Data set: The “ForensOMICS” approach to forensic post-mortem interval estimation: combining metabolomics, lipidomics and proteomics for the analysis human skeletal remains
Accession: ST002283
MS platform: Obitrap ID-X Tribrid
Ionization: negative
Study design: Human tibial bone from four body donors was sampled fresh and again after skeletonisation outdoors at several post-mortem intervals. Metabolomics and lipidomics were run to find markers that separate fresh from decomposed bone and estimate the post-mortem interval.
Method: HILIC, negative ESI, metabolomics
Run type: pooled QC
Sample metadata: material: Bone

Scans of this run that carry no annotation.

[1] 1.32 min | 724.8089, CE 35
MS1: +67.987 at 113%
<pre>
- 82.109; 56
- 112.986; 100
- 226.909; 59
- 243.890; 54
- 248.900; 96
- 316.947; 62
- 398.431; 65
- 472.068; 58
- 528.893; 57
</pre>

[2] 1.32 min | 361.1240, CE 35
<pre>
- 61.988; 100
- 67.962; 7
- 69.883; 8
- 81.962; 7
- 104.874; 9
- 158.941; 9
- 173.158; 8
</pre>

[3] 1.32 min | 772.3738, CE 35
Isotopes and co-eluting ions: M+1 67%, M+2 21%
<pre>
- 100.933; 100
- 104.867; 68
- 140.916; 62
- 145.837; 64
- 146.096; 61
- 158.975; 95
- 185.983; 65
- 191.863; 67
- 198.062; 69
- 236.175; 71
- 258.727; 65
- 446.339; 77
</pre>

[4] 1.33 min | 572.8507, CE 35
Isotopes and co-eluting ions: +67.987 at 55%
<pre>
- 78.009; 55
- 84.002; 53
- 133.093; 56
- 164.927; 100
- 272.961; 54
- 282.245; 53
- 303.211; 53
- 339.815; 59
- 480.293; 81
</pre>

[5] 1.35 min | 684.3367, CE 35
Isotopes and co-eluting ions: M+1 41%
<pre>
- 81.896; 72
- 95.968; 81
- 126.078; 78
- 159.990; 76
- 171.069; 100
- 181.998; 75
- 475.055; 86
</pre>

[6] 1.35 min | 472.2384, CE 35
<pre>
- 150.137; 87
- 171.857; 81
- 255.997; 96
- 336.001; 96
- 349.276; 100
- 365.976; 94
- 422.821; 99
</pre>

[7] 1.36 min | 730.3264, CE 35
<pre>
- 100.933; 47
- 115.920; 49
- 118.974; 45
- 148.008; 48
- 158.975; 87
- 184.897; 44
- 210.181; 50
- 215.153; 48
- 222.134; 44
- 401.233; 44
- 430.932; 56
- 462.287; 80
- 491.718; 47
- 552.337; 100
- 577.596; 53
- 594.383; 92
- 684.435; 96
</pre>

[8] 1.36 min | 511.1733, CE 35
<pre>
- 102.956; 35
- 104.891; 18
- 144.955; 15
- 238.930; 24
- 260.882; 25
- 306.917; 22
- 315.061; 22
- 322.147; 19
- 333.072; 100
- 465.169; 62
</pre>

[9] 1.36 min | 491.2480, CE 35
<pre>
- 100.933; 100
- 104.903; 13
- 115.920; 50
- 151.045; 11
- 158.975; 82
- 169.190; 10
- 210.783; 11
- 386.298; 12
- 411.964; 11
- 445.350; 21
</pre>

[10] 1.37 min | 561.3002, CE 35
<pre>
- 77.041; 51
- 101.030; 57
- 104.914; 60
- 106.875; 57
- 108.012; 58
- 112.985; 100
- 320.982; 64
- 358.434; 60
- 499.392; 59
</pre>

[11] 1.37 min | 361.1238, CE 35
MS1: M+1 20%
<pre>
- 61.988; 100
- 95.919; 6
- 112.059; 6
- 115.919; 7
- 123.127; 6
</pre>

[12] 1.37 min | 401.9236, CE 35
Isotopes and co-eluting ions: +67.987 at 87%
<pre>
- 85.936; 33
- 129.975; 100
- 146.854; 34
- 235.200; 47
- 290.153; 45
- 382.028; 38
- 395.170; 41
</pre>

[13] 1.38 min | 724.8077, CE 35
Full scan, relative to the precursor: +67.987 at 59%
<pre>
- 110.111; 57
- 112.986; 63
- 150.978; 53
- 232.023; 56
- 248.900; 100
- 309.202; 55
- 440.262; 59
</pre>

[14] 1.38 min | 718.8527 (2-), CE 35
<pre>
- 126.461; 7
- 126.574; 6
- 129.248; 7
- 150.323; 7
- 151.905; 8
- 173.404; 100
- 173.413; 15
- 196.588; 7
- 216.879; 7
- 218.233; 8
- 228.028; 8
- 230.458; 8
- 238.108; 8
- 242.942; 10
- 266.109; 9
- 287.002; 9
- 306.500; 8
- 383.943; 9
- 446.841; 10
- 566.074; 9
- 575.894; 12
- 672.358; 15
- 736.530; 10
- 931.883; 12
- 1411.316; 11
</pre>

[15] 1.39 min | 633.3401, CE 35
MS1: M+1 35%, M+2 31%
<pre>
- 104.882; 92
- 161.880; 83
- 213.792; 81
- 274.972; 85
- 282.811; 89
- 337.409; 91
- 418.037; 90
- 484.437; 86
- 572.435; 86
- 612.847; 100
- 612.913; 75
</pre>

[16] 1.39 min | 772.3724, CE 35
<pre>
- 103.918; 40
- 144.928; 55
- 147.017; 53
- 192.878; 57
- 226.123; 68
- 319.961; 66
- 437.424; 75
- 594.383; 100
- 642.156; 83
- 737.922; 79
</pre>

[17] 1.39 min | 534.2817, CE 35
<pre>
- 128.995; 91
- 215.189; 93
- 238.803; 86
- 291.113; 100
- 303.254; 87
- 311.086; 90
- 423.519; 79
</pre>

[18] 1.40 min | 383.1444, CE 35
<pre>
- 84.009; 100
- 104.854; 54
- 163.043; 60
- 277.100; 59
</pre>

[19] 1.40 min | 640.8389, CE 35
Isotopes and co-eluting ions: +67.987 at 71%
<pre>
- 164.926; 79
- 170.172; 84
- 174.955; 100
- 220.909; 79
- 269.309; 93
- 371.386; 78
- 511.011; 84
- 512.945; 76
</pre>

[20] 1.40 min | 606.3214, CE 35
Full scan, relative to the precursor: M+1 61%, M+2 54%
<pre>
- 85.017; 78
- 216.796; 98
- 424.049; 84
- 447.514; 100
</pre>

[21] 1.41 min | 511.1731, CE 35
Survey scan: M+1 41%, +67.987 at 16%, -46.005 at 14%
<pre>
- 84.037; 11
- 102.956; 25
- 117.134; 11
- 146.809; 11
- 189.844; 9
- 201.123; 10
- 225.998; 13
- 245.128; 12
- 250.953; 11
- 260.880; 15
- 315.061; 40
- 333.072; 100
- 381.851; 10
- 465.168; 79
</pre>

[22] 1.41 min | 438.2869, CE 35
<pre>
- 79.965; 86
- 104.871; 95
- 146.140; 100
- 319.777; 79
</pre>

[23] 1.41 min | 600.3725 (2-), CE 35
<pre>
- 113.966; 19
- 129.252; 21
- 140.745; 17
- 142.965; 18
- 144.406; 16
- 147.273; 17
- 147.292; 17
- 147.300; 36
- 147.309; 100
- 147.319; 48
- 147.329; 28
- 147.338; 20
- 158.536; 19
- 173.401; 83
- 173.410; 76
- 196.518; 19
- 211.059; 19
- 219.659; 24
- 295.365; 25
- 422.318; 23
- 526.339; 33
- 554.370; 52
- 670.403; 25
- 699.082; 24
- 814.778; 25
- 994.870; 24
</pre>

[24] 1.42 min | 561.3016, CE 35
<pre>
- 93.885; 97
- 174.954; 97
- 180.188; 88
- 180.196; 84
- 227.963; 100
- 249.880; 94
- 351.790; 96
- 470.195; 86
</pre>

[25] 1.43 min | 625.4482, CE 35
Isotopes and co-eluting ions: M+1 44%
<pre>
- 154.173; 21
- 170.882; 19
- 221.153; 70
- 236.104; 63
- 293.174; 100
- 315.061; 31
- 398.866; 21
- 447.158; 51
- 579.255; 23
- 589.536; 22
</pre>

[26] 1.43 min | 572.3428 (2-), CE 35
<pre>
- 108.028; 11
- 113.912; 14
- 116.458; 13
- 118.749; 16
- 118.883; 14
- 133.209; 20
- 143.407; 16
- 147.287; 27
- 147.296; 29
- 147.305; 46
- 147.314; 81
- 147.324; 40
- 147.332; 41
- 163.645; 17
- 173.400; 62
- 173.410; 88
- 173.421; 17
- 188.048; 21
- 206.945; 18
- 217.298; 18
- 217.516; 17
- 317.958; 22
- 365.060; 24
- 430.986; 23
- 435.147; 26
- 480.295; 100
- 508.326; 29
- 526.335; 100
- 875.556; 23
- 890.143; 22
- 1054.330; 27
</pre>

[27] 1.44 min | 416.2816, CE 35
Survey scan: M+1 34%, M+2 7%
<pre>
- 84.008; 100
- 88.074; 19
- 181.150; 18
- 254.906; 21
- 327.686; 23
- 395.356; 24
</pre>

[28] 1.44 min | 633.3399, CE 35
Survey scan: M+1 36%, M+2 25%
<pre>
- 151.915; 100
- 211.176; 80
- 288.067; 76
- 522.694; 80
- 531.899; 83
</pre>

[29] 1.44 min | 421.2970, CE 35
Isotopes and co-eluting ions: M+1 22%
<pre>
- 89.024; 74
- 92.883; 19
- 107.853; 22
- 206.788; 20
- 215.239; 20
- 225.999; 32
- 244.009; 100
- 318.035; 21
- 358.283; 34
- 376.106; 62
</pre>

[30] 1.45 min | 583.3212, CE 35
<pre>
- 84.953; 21
- 125.911; 18
- 174.955; 100
- 242.942; 36
- 310.930; 23
- 315.062; 43
- 405.108; 28
- 447.158; 28
- 451.787; 20
- 537.207; 47
- 550.892; 28
</pre>

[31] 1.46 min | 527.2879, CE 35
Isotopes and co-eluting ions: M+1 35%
<pre>
- 71.989; 10
- 118.839; 11
- 186.929; 32
- 254.916; 44
- 302.811; 12
- 391.232; 100
- 418.199; 12
- 481.283; 62
</pre>

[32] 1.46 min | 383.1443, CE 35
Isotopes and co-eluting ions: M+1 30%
<pre>
- 84.009; 100
- 106.926; 55
- 136.023; 54
- 214.073; 53
- 259.969; 48
- 371.688; 54
</pre>

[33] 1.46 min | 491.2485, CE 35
<pre>
- 74.926; 13
- 89.894; 13
- 96.094; 11
- 100.933; 100
- 103.917; 11
- 115.920; 50
- 129.835; 11
- 158.975; 79
- 211.069; 11
- 240.962; 11
- 279.819; 11
- 331.265; 28
- 445.352; 28
</pre>

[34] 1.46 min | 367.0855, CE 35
<pre>
- 63.743; 28
- 73.178; 25
- 84.406; 25
- 122.320; 29
- 124.160; 24
- 147.289; 37
- 147.297; 39
- 147.306; 91
- 147.317; 89
- 147.325; 49
- 147.335; 29
- 147.343; 31
- 147.352; 26
- 160.567; 25
- 167.264; 25
- 173.401; 72
- 173.410; 100
- 323.094; 38
- 351.875; 24
</pre>

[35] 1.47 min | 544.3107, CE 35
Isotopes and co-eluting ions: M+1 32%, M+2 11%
<pre>
- 173.086; 6
- 174.107; 6
- 184.042; 7
- 220.052; 7
- 278.751; 7
- 376.241; 13
- 391.233; 7
- 408.983; 7
- 434.307; 6
- 463.286; 10
- 481.298; 83
- 499.308; 100
- 505.114; 6
</pre>

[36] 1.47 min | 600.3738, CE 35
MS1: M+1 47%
<pre>
- 190.941; 47
- 250.016; 38
- 263.268; 44
- 320.086; 51
- 460.382; 54
- 554.368; 100
</pre>

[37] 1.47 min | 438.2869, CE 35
<pre>
- 66.511; 9
- 67.734; 9
- 78.134; 9
- 103.747; 9
- 103.830; 11
- 105.804; 10
- 173.405; 100
</pre>

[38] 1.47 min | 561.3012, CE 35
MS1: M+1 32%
<pre>
- 113.139; 77
- 242.208; 90
- 284.173; 90
- 291.189; 82
- 474.523; 82
- 483.260; 100
- 493.141; 87
- 520.817; 90
- 557.384; 84
</pre>

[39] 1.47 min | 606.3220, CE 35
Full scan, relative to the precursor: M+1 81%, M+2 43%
<pre>
- 98.093; 75
- 246.771; 88
- 246.794; 80
- 285.687; 87
- 287.297; 85
- 333.819; 86
- 430.057; 81
- 450.988; 90
- 487.522; 100
- 522.095; 96
</pre>

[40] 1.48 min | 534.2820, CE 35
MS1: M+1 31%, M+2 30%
<pre>
- 104.866; 100
- 109.130; 81
- 114.924; 96
- 513.820; 100
</pre>
